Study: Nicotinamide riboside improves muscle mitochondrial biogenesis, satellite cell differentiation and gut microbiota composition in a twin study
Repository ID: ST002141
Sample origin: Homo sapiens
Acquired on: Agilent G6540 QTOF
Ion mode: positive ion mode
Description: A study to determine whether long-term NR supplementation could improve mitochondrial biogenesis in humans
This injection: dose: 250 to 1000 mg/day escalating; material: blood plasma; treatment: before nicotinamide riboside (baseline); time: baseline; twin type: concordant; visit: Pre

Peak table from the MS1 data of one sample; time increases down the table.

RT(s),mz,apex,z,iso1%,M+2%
53,601.265,8.4e2,-,-,-
53,934.569,8.2e2,1,75,81
53,731.466,7.3e2,-,-,-
54,623.412,2.4e3,-,-,-
54,920.570,1.4e3,-,-,-
54,227.175,1.1e3,-,-,-
54,928.552,8.9e2,-,-,-
54,566.383,8.9e2,-,-,-
54,924.530,5.5e2,-,-,-
55,666.467,3.0e3,-,-,-
55,904.559,3.0e3,1,55,-
55,771.634,1.9e3,-,-,-
55,634.436,1.9e3,1,44,-
55,910.545,1.6e3,1,53,-
55,315.135,1.4e3,-,-,-
55,907.552,1.2e3,-,-,-
55,919.562,1.0e3,-,-,-
55,453.398,7.5e2,-,-,-
55,897.567,3.0e3,-,-,-
55,755.605,2.9e3,-,-,-
55,720.483,2.3e3,-,-,-
55,496.421,2.1e3,-,-,-
55,732.478,2.0e3,1,40,-
55,606.410,2.0e3,-,-,-
55,730.465,1.9e3,-,-,-
55,781.618,1.7e3,-,-,-
55,908.535,1.7e3,1,47,-
55,728.460,1.6e3,-,-,-
55,745.488,1.4e3,-,-,-
55,58.064,1.0e3,-,-,-
55,921.553,9.3e2,-,-,-
55,736.487,7.7e2,-,-,-
55,933.575,7.1e2,-,-,-
55,734.492,6.8e2,-,-,-
55,494.323,6.0e2,-,-,-
56,912.559,2.4e3,1,60,-
56,416.337,1.8e3,-,-,-
56,762.510,1.7e3,-,-,-
56,212.144,1.3e3,-,-,-
56,760.487,1.1e3,-,-,-
56,920.554,9.5e2,-,-,-
56,753.590,8.8e2,-,-,-
56,337.142,6.4e2,-,-,-
56,929.547,5.4e2,-,-,-
56,103.955,2.1e3,-,-,-
56,743.601,2.1e3,-,-,-
56,823.628,2.0e3,-,-,-
56,414.322,1.6e3,-,-,-
56,371.328,1.6e3,-,-,-
56,446.281,1.4e3,2,50,-
56,745.615,1.4e3,-,-,-
56,532.439,9.5e2,-,-,-
56,751.568,8.7e2,-,-,-
56,717.456,7.3e2,-,-,-
56,669.348,6.6e2,-,-,-
57,704.450,2.7e3,1,41,-
57,861.535,2.6e3,-,-,-
57,835.533,2.5e3,-,-,-
57,718.466,2.5e3,1,47,-
57,764.521,1.8e3,-,-,-
57,226.159,1.4e3,-,-,-
57,412.306,1.4e3,-,-,-
57,513.419,9.2e2,-,-,-
57,805.616,9.0e2,-,-,-
57,428.337,8.9e2,-,-,-
57,707.478,8.9e2,-,-,-
57,721.494,8.2e2,-,-,-
57,242.223,6.2e2,-,-,-
58,125.107,2.2e3,-,-,-
58,580.396,1.4e3,-,-,-
58,384.347,1.4e3,-,-,-
58,143.118,9.4e2,-,-,-
58,426.773,9.3e2,-,-,-
58,356.242,8.8e2,-,-,-
58,282.280,7.2e2,-,-,-
58,116.107,3.0e3,-,-,-
58,787.659,2.7e3,-,-,-
58,202.180,2.6e3,-,-,-
58,706.465,2.1e3,-,-,-
58,276.196,1.4e3,-,-,-
59,815.628,2.5e3,-,-,-
59,608.424,1.7e3,-,-,-
59,342.184,1.5e3,-,-,-
59,741.532,1.3e3,-,-,-
59,748.476,7.1e2,-,-,-
59,109.075,6.7e2,-,-,-
60,678.439,3.2e3,1,33,-
60,818.534,2.9e3,-,-,-
60,725.558,2.3e3,1,51,-
60,699.543,2.1e3,1,32,-
60,151.096,2.0e3,-,-,-
60,590.454,1.5e3,-,-,-
60,1407.143,1.1e3,-,-,-
60,410.291,9.8e2,-,-,-
60,333.299,8.2e2,-,-,-
60,1405.128,7.9e2,-,-,-
60,224.167,7.7e2,-,-,-
60,879.610,7.6e2,-,-,-
60,130.122,7.4e2,-,-,-
60,266.223,7.2e2,-,-,-
60,1461.137,6.6e2,-,-,-
60,312.156,5.9e2,-,-,-
60,946.561,5.5e2,-,-,-
60,351.330,5.4e2,-,-,-
60,677.451,5.1e2,-,-,-
60,116.071,2.1e3,-,-,-
60,877.594,1.7e3,-,-,-
60,624.419,1.3e3,-,-,-
60,723.540,1.3e3,-,-,-
60,824.633,9.7e2,-,-,-
60,739.515,8.1e2,-,-,-
61,111.092,3.4e3,-,-,-
61,144.139,3.1e3,-,-,-
61,245.096,2.8e3,-,-,-
61,468.389,2.1e3,-,-,-
61,687.545,2.0e3,1,52,-
61,311.315,1.0e3,-,-,-
61,243.207,7.5e2,-,-,-
61,274.202,1.9e3,-,-,-
61,797.629,9.0e2,-,-,-
61,227.169,8.9e2,-,-,-
61,123.097,6.2e2,-,-,-
62,384.275,1.3e3,-,-,-
62,114.055,9.2e2,-,-,-
62,398.374,6.6e2,-,-,-
63,1378.108,4.8e2,-,-,-
63,173.129,1.5e3,-,-,-
63,816.633,8.6e2,-,-,-
63,708.492,6.2e2,-,-,-
63,227.129,5.0e2,-,-,-
64,418.208,1.9e3,-,-,-
64,834.529,1.8e3,-,-,-
64,1406.141,1.0e3,-,-,-
64,1404.130,1.0e3,-,-,-
64,356.193,8.7e2,-,-,-
64,113.107,7.8e2,-,-,-
64,316.322,7.8e2,-,-,-
64,866.520,6.3e2,-,-,-
64,900.516,6.3e2,-,-,-
64,802.505,4.6e2,-,-,-
64,919.543,4.2e2,-,-,-
65,810.582,2.4e3,-,-,-
65,813.619,9.4e2,-,-,-
65,333.302,5.3e2,-,-,-
65,564.436,4.5e2,-,-,-
65,907.566,4.1e2,-,-,-
66,792.518,2.1e3,1,56,-
66,192.138,1.7e3,-,-,-
66,294.170,1.6e3,-,-,-
66,364.341,1.4e3,-,-,-
66,243.288,9.9e2,-,-,-
66,707.490,8.4e2,-,-,-
66,370.249,6.5e2,-,-,-
66,918.599,6.2e2,-,-,-
66,797.616,5.9e2,-,-,-
66,145.985,5.7e2,-,-,-
66,803.657,4.3e2,-,-,-
66,645.497,1.3e3,-,-,-
66,562.423,1.1e3,-,-,-
66,199.128,9.1e2,-,-,-
66,760.480,7.9e2,-,-,-
66,360.227,7.1e2,-,-,-
66,659.512,6.5e2,-,-,-
66,839.625,6.3e2,-,-,-
66,795.597,6.3e2,-,-,-
66,713.498,5.4e2,-,-,-
66,744.584,5.3e2,-,-,-
67,661.529,2.6e3,1,50,-
67,350.327,2.2e3,1,27,-
67,414.301,1.4e3,-,-,-
67,576.369,1.2e3,2,67,-
67,842.588,1.0e3,-,-,-
67,843.525,6.1e2,-,-,-
67,422.350,4.0e2,-,-,-
67,358.260,2.5e3,1,27,-
67,432.311,2.4e3,1,36,-
67,434.782,2.3e3,2,65,-
67,450.322,1.8e3,1,43,-
67,534.391,1.1e3,-,-,-
67,536.405,1.1e3,-,-,-
67,906.565,8.1e2,-,-,-
67,285.300,7.7e2,-,-,-
67,181.133,7.6e2,-,-,-
67,679.510,7.5e2,-,-,-
67,908.517,6.9e2,-,-,-
67,812.610,6.7e2,-,-,-
67,828.606,6.1e2,-,-,-
67,229.199,5.7e2,-,-,-
67,771.603,4.9e2,-,-,-
67,185.092,4.3e2,-,-,-
68,608.393,3.5e3,1,33,-
68,310.311,3.4e3,-,-,-
68,120.065,3.3e3,-,-,-
68,424.362,2.6e3,-,-,-
68,312.326,1.1e3,-,-,-
68,892.529,6.4e2,-,-,-
68,306.171,5.9e2,-,-,-
69,638.403,3.5e3,1,36,13
69,132.102,1.6e3,-,-,-
69,308.294,1.5e3,-,-,-
69,691.439,1.4e3,-,-,-
69,272.186,1.4e3,-,-,-
69,584.473,1.1e3,-,-,-
69,284.186,1.0e3,-,-,-
69,892.576,8.3e2,-,-,-
69,164.103,7.7e2,-,-,-
69,391.284,7.0e2,-,-,-
69,646.501,6.0e2,-,-,-
69,365.343,5.3e2,-,-,-
69,786.494,5.2e2,-,-,-
69,946.560,5.1e2,-,-,-
69,708.494,4.7e2,-,-,-
69,90.935,4.3e2,-,-,-
69,761.484,4.3e2,-,-,-
69,103.955,2.4e3,-,-,-
69,162.149,1.0e3,-,-,-
69,297.253,6.8e2,-,-,-
69,615.485,6.0e2,-,-,-
69,289.295,5.5e2,-,-,-
69,744.572,5.2e2,-,-,-
69,532.440,4.7e2,-,-,-
69,660.419,4.3e2,-,-,-
69,742.565,4.0e2,-,-,-
70,74.096,1.8e3,-,-,-
70,849.568,1.8e3,-,-,-
70,878.605,1.5e3,-,-,-
70,732.552,1.1e3,-,-,-
70,834.526,8.8e2,-,-,-
70,337.144,7.8e2,-,-,-
70,626.301,7.5e2,-,-,-
70,515.413,7.2e2,-,-,-
70,678.461,7.2e2,-,-,-
70,312.159,5.5e2,-,-,-
70,532.374,5.4e2,-,-,-
70,774.489,5.4e2,-,-,-
71,194.118,1.4e3,-,-,-
71,664.453,1.3e3,-,-,-
71,878.546,1.0e3,-,-,-
71,346.259,1.0e3,-,-,-
71,537.536,9.1e2,-,-,-
71,674.436,8.9e2,-,-,-
71,746.578,7.3e2,-,-,-
71,122.055,7.2e2,-,-,-
71,566.322,6.8e2,-,-,-
71,193.143,6.6e2,-,-,-
71,676.443,6.3e2,-,-,-
71,195.186,5.1e2,-,-,-
71,827.595,4.5e2,-,-,-
71,876.592,2.7e3,-,-,-
71,688.419,2.2e3,1,51,-
71,151.096,1.9e3,-,-,-
71,732.448,1.1e3,1,48,-
71,745.585,8.7e2,-,-,-
71,356.244,7.3e2,-,-,-
71,823.556,7.1e2,-,-,-
71,186.114,6.9e2,-,-,-
71,702.434,6.4e2,-,-,-
71,903.613,5.4e2,-,-,-
71,743.568,5.3e2,-,-,-
72,538.384,1.8e3,-,-,-
72,619.482,1.4e3,-,-,-
72,608.464,9.4e2,-,-,-
72,425.367,7.4e2,-,-,-
72,563.328,5.2e2,-,-,-
72,606.450,1.2e3,-,-,-
72,1029.721,1.1e3,-,-,-
72,351.330,7.7e2,-,-,-
72,876.522,6.9e2,-,-,-
72,378.328,5.4e2,-,-,-
72,721.583,4.4e2,-,-,-
73,118.086,3.3e3,-,-,-
73,402.285,1.9e3,-,-,-
73,395.356,1.3e3,-,-,-
73,1023.674,1.2e3,1,45,-
73,620.496,1.2e3,-,-,-
73,128.107,1.0e3,-,-,-
73,624.392,1.0e3,-,-,-
73,772.472,8.3e2,-,-,-
73,1027.703,7.1e2,-,-,-
73,1092.705,7.0e2,-,-,-
73,623.289,6.0e2,-,-,-
73,732.349,5.3e2,-,-,-
73,565.564,4.8e2,-,-,-
74,228.196,2.8e3,-,-,-
74,562.325,1.7e3,-,-,-
74,227.175,1.4e3,-,-,-
74,139.123,1.3e3,-,-,-
74,504.343,1.2e3,-,-,-
74,202.144,1.2e3,-,-,-
74,842.520,9.6e2,-,-,-
74,1025.689,8.0e2,-,-,-
74,1115.835,5.9e2,-,-,-
74,526.431,3.3e3,1,43,-
74,560.312,1.4e3,-,-,-
74,227.171,1.2e3,-,-,-
74,580.433,1.2e3,-,-,-
74,850.522,9.8e2,-,-,-
74,316.322,6.9e2,-,-,-
74,1075.764,6.8e2,-,-,-
74,168.123,5.6e2,-,-,-
74,600.401,5.5e2,-,-,-
74,618.484,5.3e2,-,-,-
74,839.549,4.0e2,-,-,-
75,284.295,2.7e3,-,-,-
75,959.684,2.0e3,1,54,-
75,105.954,1.4e3,-,-,-
75,293.192,1.3e3,-,-,-
75,674.406,1.2e3,1,43,-
75,312.324,9.7e2,-,-,-
75,239.148,9.4e2,-,-,-
75,116.106,8.0e2,-,-,-
75,1032.713,7.0e2,-,-,-
75,912.563,6.8e2,-,-,-
75,492.343,6.5e2,-,-,-
75,503.331,6.5e2,-,-,-
75,762.493,5.4e2,-,-,-
75,1280.921,4.3e2,-,-,-
75,593.333,2.7e3,1,35,-
75,136.062,2.1e3,-,-,-
75,578.419,2.1e3,1,36,-
75,594.373,1.6e3,-,-,-
75,664.438,1.1e3,-,-,-
75,576.400,9.6e2,-,-,-
75,595.347,9.1e2,-,-,-
75,652.415,8.9e2,-,-,-
75,333.298,6.5e2,-,-,-
75,243.134,6.0e2,-,-,-
75,162.128,5.7e2,-,-,-
75,243.207,4.6e2,-,-,-
75,866.558,4.5e2,-,-,-
76,598.386,1.6e3,1,36,-
76,1029.690,1.4e3,-,-,-
76,596.370,1.2e3,1,40,-
76,719.569,1.0e3,-,-,-
76,650.435,9.5e2,-,-,-
76,381.340,7.8e2,-,-,-
76,893.592,5.7e2,-,-,-
77,1005.689,3.0e3,1,51,22
77,717.555,1.8e3,1,50,-
77,502.331,1.3e3,-,-,-
77,1087.802,1.3e3,1,61,-
77,509.344,1.2e3,-,-,-
77,456.792,7.4e2,-,-,-
77,760.473,5.9e2,-,-,-
77,378.323,5.8e2,-,-,-
77,1112.804,4.8e2,1,104,-
77,1367.895,4.0e2,-,-,-
77,534.295,3.2e3,1,29,-
77,115.086,2.0e3,-,-,-
77,466.329,1.9e3,1,29,-
77,1037.654,1.8e3,1,57,-
77,558.295,1.0e3,-,-,-
77,336.316,9.0e2,-,-,-
77,1157.734,8.8e2,-,-,-
77,1253.902,8.8e2,-,-,-
77,595.257,8.7e2,-,-,-
77,1255.910,6.5e2,-,-,-
77,903.603,6.3e2,-,-,-
77,312.159,4.8e2,-,-,-
78,1133.735,1.3e3,1,74,-
78,676.419,1.3e3,-,-,-
78,851.525,6.9e2,-,-,-
78,285.297,6.9e2,-,-,-
78,1281.929,6.8e2,-,-,-
78,680.443,5.0e2,-,-,-
78,720.572,4.0e2,-,-,-
78,1013.656,2.9e3,1,49,-
78,624.413,1.7e3,-,-,-
78,554.405,1.2e3,-,-,-
78,762.485,7.0e2,-,-,-
78,313.273,6.7e2,-,-,-
78,585.229,5.7e2,-,-,-
78,1488.009,4.6e2,-,-,-
78,628.499,4.3e2,-,-,-
79,1111.671,3.4e3,1,76,-
79,636.386,3.3e3,1,37,-
79,622.406,2.8e3,1,32,-
79,562.422,2.3e3,1,40,-
79,1135.673,1.0e3,1,80,-
79,590.324,8.4e2,-,-,-
79,918.597,7.2e2,-,-,-
79,1062.656,6.7e2,-,-,-
79,1117.720,6.5e2,-,-,-
79,680.415,6.2e2,-,-,-
79,167.093,5.9e2,-,-,-
79,881.569,5.3e2,-,-,-
79,747.462,5.1e2,-,-,-
79,391.342,4.7e2,-,-,-
79,422.347,4.7e2,-,-,-
80,1073.748,2.6e3,1,58,-
80,1095.723,1.9e3,1,37,-
80,566.322,1.8e3,1,26,-
80,1062.770,1.0e3,-,-,-
80,272.186,9.3e2,-,-,-
80,1060.770,9.1e2,-,-,-
80,706.431,9.0e2,-,-,-
80,1085.783,8.3e2,-,-,-
80,708.442,7.2e2,-,-,-
80,1544.072,7.0e2,-,-,-
80,720.444,6.3e2,-,-,-
